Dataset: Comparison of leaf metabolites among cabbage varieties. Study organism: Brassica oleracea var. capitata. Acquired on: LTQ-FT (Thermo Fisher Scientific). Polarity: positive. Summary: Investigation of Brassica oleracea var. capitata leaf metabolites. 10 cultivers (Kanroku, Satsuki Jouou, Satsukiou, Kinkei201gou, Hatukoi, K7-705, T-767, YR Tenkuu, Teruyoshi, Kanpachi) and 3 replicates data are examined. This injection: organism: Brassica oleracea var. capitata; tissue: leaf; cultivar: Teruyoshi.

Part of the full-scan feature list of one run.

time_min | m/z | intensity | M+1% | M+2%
53.48 | 1106.671 | 3.5e4 | - | -
53.48 | 1121.642 | 2.4e4 | - | -
53.48 | 1296.366 | 1.6e4 | - | -
53.48 | 925.271 | 1.4e4 | - | -
53.48 | 1060.682 | 1.2e4 | - | -
53.48 | 726.408 | 1.1e4 | - | -
53.51 | 726.391 | 3.3e4 | - | -
53.51 | 838.639 | 2.1e4 | 59 | -
53.51 | 359.742 | 9.9e3 | - | -
53.53 | 726.300 | 2.6e4 | - | -
53.53 | 1140.583 | 9.8e3 | - | -
53.53 | 999.290 | 8.6e3 | - | -
53.53 | 610.270 | 6.2e3 | - | -
53.56 | 1368.384 | 1.9e4 | - | -
53.56 | 1146.325 | 1.2e4 | - | -
53.56 | 359.740 | 1.1e4 | - | -
53.56 | 235.187 | 6.2e3 | - | -
53.59 | 1287.172 | 1.6e4 | - | -
53.59 | 236.168 | 1.1e4 | - | -
53.59 | 376.051 | 9.8e3 | - | -
53.62 | 816.678 | 7.8e3 | - | -
53.65 | 612.290 | 1.0e4 | - | -
53.68 | 1118.654 | 1.3e4 | - | -
53.68 | 359.752 | 1.0e4 | - | -
53.68 | 926.269 | 7.4e3 | - | -
53.68 | 377.025 | 5.5e3 | - | -
53.71 | 824.553 | 1.3e4 | - | -
53.71 | 610.296 | 1.3e4 | - | -
53.71 | 1101.609 | 9.9e3 | - | -
53.71 | 382.037 | 8.3e3 | - | -
53.71 | 271.188 | 7.5e3 | - | -
53.73 | 1140.570 | 1.0e4 | - | -
53.76 | 382.029 | 3.0e4 | - | -
53.76 | 1139.586 | 1.5e4 | - | -
53.76 | 608.295 | 1.3e4 | - | -
53.76 | 1294.368 | 9.6e3 | - | -
53.79 | 854.612 | 8.8e3 | - | -
53.82 | 496.117 | 7.0e3 | - | -
53.84 | 539.632 | 1.6e4 | - | -
53.84 | 223.507 | 8.5e3 | - | -
53.87 | 1140.738 | 7.1e3 | - | -
53.90 | 628.499 | 1.7e4 | - | -
53.90 | 630.191 | 1.4e4 | - | -
53.93 | 376.022 | 2.2e4 | - | -
53.93 | 727.348 | 1.6e4 | - | -
53.93 | 377.046 | 1.4e4 | - | -
53.93 | 726.408 | 8.6e3 | - | -
53.93 | 810.454 | 7.5e3 | - | -
53.93 | 1118.798 | 4.9e3 | - | -
53.96 | 818.413 | 1.7e4 | - | -
53.96 | 1286.172 | 1.6e4 | - | -
53.96 | 852.248 | 1.4e4 | - | -
54.02 | 235.162 | 1.1e4 | - | -
54.02 | 1125.544 | 9.2e3 | - | -
54.02 | 810.955 | 5.8e3 | - | -
54.05 | 609.270 | 2.9e4 | - | -
54.05 | 1222.347 | 1.0e4 | - | -
54.05 | 223.510 | 9.5e3 | - | -
54.05 | 1295.369 | 8.1e3 | - | -
54.07 | 308.000 | 3.7e4 | - | -
54.07 | 378.049 | 7.6e3 | - | -
54.07 | 726.288 | 5.9e3 | - | -
54.10 | 584.473 | 1.5e4 | - | -
54.10 | 641.271 | 1.2e4 | - | -
54.10 | 653.572 | 9.5e3 | - | -
54.10 | 381.041 | 8.2e3 | - | -
54.10 | 643.562 | 5.1e3 | - | -
54.16 | 269.813 | 1.2e4 | - | -
54.16 | 359.754 | 1.1e4 | - | -
54.16 | 1296.369 | 8.2e3 | - | -
54.16 | 382.036 | 7.2e3 | - | -
54.21 | 1124.796 | 1.2e4 | - | -
54.21 | 628.498 | 1.1e4 | - | -
54.21 | 778.230 | 8.8e3 | - | -
54.24 | 381.029 | 9.3e3 | - | -
54.24 | 810.455 | 8.9e3 | - | -
54.24 | 1139.727 | 7.7e3 | - | -
54.24 | 728.332 | 6.9e3 | - | -
54.24 | 821.408 | 6.6e3 | - | -
54.27 | 496.117 | 7.2e3 | - | -
54.30 | 266.232 | 1.5e4 | - | -
54.33 | 1118.654 | 1.1e4 | 91 | -
54.33 | 1221.349 | 1.0e4 | - | -
54.33 | 223.506 | 9.1e3 | - | -
54.33 | 452.395 | 8.9e3 | - | -
54.36 | 726.343 | 2.7e4 | - | -
54.36 | 541.281 | 1.3e4 | - | -
54.36 | 771.486 | 7.3e3 | - | -
54.36 | 810.938 | 7.3e3 | - | -
54.39 | 716.567 | 2.3e4 | - | -
54.39 | 766.532 | 2.0e4 | 62 | -
54.39 | 1357.795 | 2.0e4 | 84 | -
54.39 | 496.420 | 1.0e4 | - | -
54.39 | 223.510 | 8.5e3 | - | -
54.42 | 587.467 | 2.2e4 | 50 | -
54.42 | 866.599 | 1.4e4 | - | -
54.42 | 998.288 | 9.4e3 | - | -
54.42 | 1121.731 | 9.0e3 | - | -
54.42 | 628.210 | 6.0e3 | - | -
54.45 | 766.509 | 1.7e4 | - | -
54.45 | 539.627 | 1.3e4 | - | -
54.45 | 888.582 | 1.2e4 | - | -
54.45 | 1184.673 | 1.2e4 | 140 | -
54.45 | 1085.692 | 9.7e3 | - | -
54.45 | 570.458 | 7.7e3 | - | -
54.45 | 628.170 | 6.9e3 | - | -
54.45 | 771.461 | 5.4e3 | - | -
54.48 | 282.279 | 2.0e4 | - | -
54.48 | 1140.581 | 1.1e4 | - | -
54.48 | 1125.543 | 9.1e3 | 73 | -
54.51 | 379.045 | 1.2e4 | - | -
54.51 | 470.357 | 1.2e4 | - | -
54.51 | 235.185 | 1.1e4 | - | -
54.51 | 777.233 | 1.1e4 | - | -
54.51 | 1385.397 | 8.1e3 | - | -
54.51 | 308.004 | 4.7e3 | - | -
54.54 | 308.000 | 3.4e4 | - | -
54.54 | 787.477 | 1.4e4 | - | -
54.54 | 766.566 | 1.3e4 | - | -
54.54 | 767.513 | 1.0e4 | - | -
54.54 | 1373.382 | 8.1e3 | - | -
54.60 | 376.021 | 1.5e4 | - | -
54.63 | 1127.691 | 1.4e4 | - | -
54.63 | 1382.396 | 9.9e3 | - | -
54.63 | 1126.613 | 8.4e3 | - | -
54.66 | 1139.695 | 9.8e3 | - | -
54.69 | 1036.428 | 1.0e4 | - | -
54.72 | 584.473 | 1.3e4 | - | -
54.72 | 1133.744 | 1.3e4 | - | -
54.72 | 610.296 | 1.3e4 | - | -
54.72 | 377.046 | 1.1e4 | - | -
54.75 | 1219.781 | 1.2e4 | - | -
54.75 | 1295.365 | 1.2e4 | 78 | -
54.75 | 926.270 | 6.9e3 | - | -
54.75 | 1000.287 | 6.6e3 | - | -
54.75 | 307.994 | 4.8e3 | - | -
54.78 | 378.048 | 7.2e3 | - | -
54.78 | 842.626 | 6.1e3 | - | -
54.81 | 1028.515 | 1.1e4 | - | -
54.81 | 1147.328 | 8.6e3 | - | -
54.81 | 1124.511 | 7.8e3 | - | -
54.81 | 778.230 | 7.8e3 | - | -
54.81 | 382.039 | 7.5e3 | - | -
54.81 | 1101.615 | 6.9e3 | - | -
54.81 | 1139.726 | 5.2e3 | - | -
54.84 | 377.050 | 7.1e3 | - | -
54.87 | 864.654 | 1.6e4 | - | -
54.87 | 630.191 | 1.1e4 | - | -
54.90 | 1383.401 | 1.1e4 | 80 | -
54.90 | 999.289 | 6.6e3 | - | -
54.93 | 844.689 | 3.0e4 | 61 | -
54.93 | 1125.761 | 1.4e4 | - | -
54.96 | 376.021 | 1.8e4 | - | -
54.96 | 852.249 | 8.1e3 | - | -
54.96 | 1221.346 | 8.0e3 | - | -
55.05 | 379.034 | 3.7e4 | - | -
55.05 | 359.750 | 3.5e4 | - | -
55.05 | 539.624 | 2.9e4 | - | -
55.05 | 359.743 | 2.7e4 | - | -
55.05 | 469.353 | 2.6e4 | - | -
55.05 | 236.177 | 1.7e4 | - | -
55.07 | 223.507 | 1.8e4 | - | -
55.10 | 540.956 | 3.4e4 | 59 | -
55.10 | 556.608 | 2.4e4 | - | -
55.10 | 540.630 | 1.7e4 | 84 | -
55.10 | 818.368 | 1.1e4 | - | -
55.13 | 235.186 | 1.2e4 | - | -
55.15 | 1080.890 | 3.4e4 | - | -
55.15 | 1080.223 | 3.0e4 | - | -
55.15 | 1116.059 | 1.8e4 | - | -
55.15 | 608.267 | 8.1e3 | - | -
55.18 | 1123.720 | 2.1e4 | 77 | -
55.18 | 1123.052 | 7.1e3 | - | -
55.23 | 313.991 | 1.4e4 | - | -
55.23 | 540.932 | 1.4e4 | - | -
55.23 | 810.475 | 1.0e4 | 109 | -
55.23 | 1253.539 | 7.1e3 | - | -
55.26 | 265.954 | 3.7e4 | - | -
55.26 | 267.951 | 3.4e4 | - | -
55.26 | 834.409 | 2.9e4 | 46 | -
55.26 | 1081.223 | 2.8e4 | - | -
55.26 | 534.937 | 2.4e4 | 78 | -
55.26 | 818.399 | 1.4e4 | - | -
55.26 | 819.400 | 1.4e4 | - | -
55.26 | 308.977 | 1.2e4 | - | -
55.26 | 1114.523 | 9.9e3 | - | -
55.26 | 1114.985 | 8.5e3 | - | -
55.26 | 812.378 | 4.9e3 | - | -
55.28 | 810.285 | 5.9e3 | - | -
55.36 | 312.998 | 3.6e4 | - | -
55.36 | 311.999 | 2.0e4 | - | -
55.36 | 309.986 | 1.8e4 | - | -
55.36 | 313.992 | 1.6e4 | - | -
55.36 | 269.948 | 9.4e3 | - | -
55.36 | 381.036 | 9.4e3 | - | -
55.36 | 812.921 | 8.0e3 | - | -
55.36 | 1118.691 | 7.6e3 | - | -
55.36 | 1218.524 | 5.9e3 | - | -
55.41 | 810.824 | 9.5e3 | - | -
55.41 | 1102.776 | 8.2e3 | - | -
55.41 | 810.302 | 7.6e3 | - | -
55.41 | 1122.552 | 6.6e3 | - | -
55.41 | 1217.473 | 5.8e3 | - | -
55.41 | 1361.154 | 5.0e3 | - | -
55.41 | 811.842 | 4.9e3 | - | -
55.41 | 811.944 | 4.7e3 | - | -
55.41 | 625.254 | 4.5e3 | - | -
55.41 | 1080.526 | 4.3e3 | - | -
55.41 | 309.010 | 3.9e3 | - | -
55.41 | 377.033 | 3.5e3 | - | -
55.48 | 610.296 | 3.5e4 | - | -
55.48 | 834.911 | 2.5e4 | - | -
55.48 | 811.342 | 1.7e4 | - | -
55.48 | 570.326 | 1.7e4 | - | -
55.48 | 608.275 | 1.4e4 | - | -
55.48 | 269.948 | 1.3e4 | - | -
55.48 | 540.596 | 1.2e4 | - | -
55.48 | 609.219 | 1.1e4 | - | -
55.48 | 545.944 | 1.1e4 | - | -
55.48 | 642.276 | 1.0e4 | - | -
55.48 | 1361.715 | 9.8e3 | - | -
55.48 | 1217.519 | 8.9e3 | - | -
55.48 | 819.919 | 8.3e3 | - | -
55.48 | 641.290 | 6.8e3 | - | -
55.48 | 1118.651 | 5.9e3 | - | -
55.51 | 312.000 | 9.6e3 | - | -
55.53 | 312.005 | 3.1e3 | - | -
55.61 | 1101.618 | 1.3e4 | - | -
55.61 | 609.334 | 3.0e3 | - | -
55.64 | 309.001 | 1.0e4 | - | -
55.69 | 310.008 | 4.2e3 | - | -
55.69 | 609.375 | 2.7e3 | - | -
55.69 | 641.285 | 2.6e3 | - | -
55.71 | 313.992 | 1.4e4 | - | -
55.71 | 307.989 | 1.3e4 | - | -
55.71 | 1102.619 | 1.1e4 | - | -
55.71 | 626.344 | 8.3e3 | - | -
55.71 | 818.873 | 8.3e3 | - | -
55.71 | 1125.544 | 6.5e3 | - | -
55.71 | 1218.473 | 5.3e3 | - | -
55.71 | 1361.674 | 5.0e3 | - | -
55.71 | 611.244 | 4.5e3 | - | -
55.71 | 625.288 | 4.1e3 | - | -
55.71 | 309.010 | 3.6e3 | - | -
55.74 | 1220.567 | 4.0e3 | - | -
55.77 | 834.392 | 3.4e3 | - | -
55.84 | 811.943 | 4.4e3 | - | -
55.87 | 610.241 | 4.8e3 | - | -
55.90 | 404.707 | 2.3e3 | - | -
55.90 | 809.829 | 1.7e3 | - | -
55.92 | 380.032 | 1.7e4 | - | -
55.92 | 307.989 | 9.6e3 | - | -
55.92 | 1114.520 | 3.7e3 | - | -
55.92 | 1125.766 | 3.1e3 | - | -
55.92 | 376.021 | 2.3e3 | - | -
55.95 | 1125.728 | 3.8e3 | - | -
55.97 | 310.008 | 3.7e3 | - | -
55.97 | 611.309 | 2.6e3 | - | -
56.00 | 309.986 | 6.5e3 | - | -
56.00 | 381.036 | 4.0e3 | - | -
56.03 | 309.977 | 2.0e3 | - | -
56.05 | 236.184 | 3.1e4 | - | -
56.05 | 1279.558 | 2.3e3 | - | -
56.05 | 540.595 | 2.0e3 | - | -
56.08 | 1218.521 | 5.4e3 | - | -
56.08 | 1233.554 | 3.7e3 | - | -
56.08 | 1101.808 | 3.0e3 | - | -
56.08 | 1361.717 | 1.9e3 | - | -
56.10 | 309.986 | 7.0e3 | - | -
56.10 | 822.411 | 6.0e3 | - | -
56.13 | 610.319 | 3.5e3 | - | -
56.16 | 1115.526 | 3.9e3 | - | -
56.18 | 307.989 | 7.8e3 | - | -
56.18 | 223.502 | 3.7e3 | - | -
56.21 | 312.991 | 2.5e3 | - | -
56.23 | 265.948 | 2.9e3 | - | -
56.23 | 1123.795 | 2.9e3 | - | -
56.23 | 810.303 | 1.9e3 | - | -
56.26 | 309.009 | 3.3e3 | - | -
56.31 | 269.948 | 8.0e3 | - | -
56.31 | 610.241 | 3.4e3 | - | -
56.34 | 267.951 | 3.5e4 | - | -
56.37 | 625.291 | 2.0e3 | - | -
56.39 | 235.176 | 2.2e4 | 26 | -
56.39 | 1081.553 | 4.0e3 | - | -
56.39 | 1114.975 | 3.3e3 | 91 | -
56.42 | 541.282 | 1.8e4 | - | -
56.42 | 307.989 | 1.7e4 | - | -
56.42 | 1362.767 | 1.6e4 | - | -
56.42 | 811.902 | 1.5e4 | - | -
56.42 | 269.948 | 1.5e4 | - | -
56.42 | 570.827 | 1.3e4 | - | -
56.42 | 1080.217 | 1.2e4 | - | -
56.42 | 609.229 | 1.0e4 | - | -
56.42 | 534.937 | 8.1e3 | - | -
56.42 | 829.390 | 8.0e3 | - | -
56.42 | 626.345 | 7.2e3 | - | -
56.42 | 640.287 | 6.6e3 | 65 | -
56.42 | 1114.523 | 6.6e3 | - | -
56.42 | 611.263 | 6.2e3 | - | -
56.42 | 819.920 | 4.8e3 | - | -
56.42 | 834.361 | 4.8e3 | - | -
56.42 | 819.370 | 4.3e3 | - | -
56.42 | 810.979 | 4.2e3 | - | -
56.42 | 540.592 | 3.8e3 | - | -
56.42 | 986.310 | 3.0e3 | - | -
56.52 | 380.032 | 1.6e4 | 21 | -
56.52 | 309.986 | 4.2e3 | - | -
56.55 | 810.494 | 2.0e3 | - | -
56.57 | 235.176 | 2.2e4 | - | -
56.57 | 265.951 | 6.2e3 | - | -
56.57 | 821.391 | 5.1e3 | - | -
56.57 | 223.498 | 3.2e3 | - | -
56.57 | 555.307 | 1.8e3 | - | -
56.63 | 265.954 | 2.7e4 | - | -
56.68 | 236.184 | 3.3e4 | - | -
56.68 | 812.401 | 4.9e3 | - | -
56.68 | 311.007 | 2.6e3 | - | -
56.68 | 382.029 | 2.0e3 | - | -
56.68 | 1103.618 | 2.0e3 | - | -
56.73 | 378.046 | 2.4e3 | - | -
56.76 | 307.989 | 8.3e3 | - | -
56.76 | 1218.521 | 3.9e3 | - | -
56.78 | 267.951 | 2.5e4 | - | -
56.92 | 267.951 | 2.3e4 | - | -
